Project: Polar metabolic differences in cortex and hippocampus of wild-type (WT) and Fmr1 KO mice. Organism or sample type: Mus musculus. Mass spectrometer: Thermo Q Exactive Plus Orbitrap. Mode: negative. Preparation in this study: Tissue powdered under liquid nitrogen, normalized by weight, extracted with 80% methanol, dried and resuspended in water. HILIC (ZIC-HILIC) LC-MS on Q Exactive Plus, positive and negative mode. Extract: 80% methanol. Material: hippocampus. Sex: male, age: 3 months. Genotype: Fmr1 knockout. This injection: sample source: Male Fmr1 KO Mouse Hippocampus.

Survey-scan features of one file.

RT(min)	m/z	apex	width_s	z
5.41	113.059	3.1e4	7	-
5.42	425.094	8.6e4	11	-
5.44	291.089	5.2e4	14	-
5.44	226.968	4.8e4	17	-
5.44	175.115	4.3e4	157	-
5.44	366.963	4.1e4	13	-
5.44	154.061	3.8e4	10	-
5.44	931.496	3.5e4	10	2
5.44	124.050	3.4e4	6	-
5.44	124.039	3.0e4	23	-
5.44	135.044	3.0e4	6	-
5.44	83.012	3.0e4	16	-
5.44	172.097	2.9e4	7	-
5.46	235.039	8.7e4	19	-
5.46	201.113	5.8e4	29	-
5.46	461.079	4.6e4	14	-
5.46	217.052	3.1e4	13	-
5.49	233.083	5.6e4	17	-
5.49	225.089	4.9e4	13	-
5.49	492.172	3.2e4	17	1
5.51	365.091	2.7e5	14	1
5.51	364.095	7.2e4	14	-
5.51	261.079	5.5e4	16	-
5.51	131.070	3.9e4	10	-
5.51	470.189	3.5e4	19	-
5.53	152.001	3.0e5	16	-
5.53	196.072	7.1e4	27	-
5.53	231.098	4.8e4	29	-
5.53	147.029	3.2e4	16	-
5.53	103.998	2.9e4	48	-
5.56	247.063	5.4e4	10	-
5.56	307.105	3.7e4	13	-
5.56	164.082	3.2e4	6	-
5.58	145.051	2.3e5	6	-
5.58	131.035	1.6e5	6	-
5.58	157.051	1.5e5	6	-
5.58	136.050	1.3e5	6	-
5.58	130.040	1.3e5	6	-
5.58	121.051	1.3e5	6	-
5.58	118.040	1.3e5	6	-
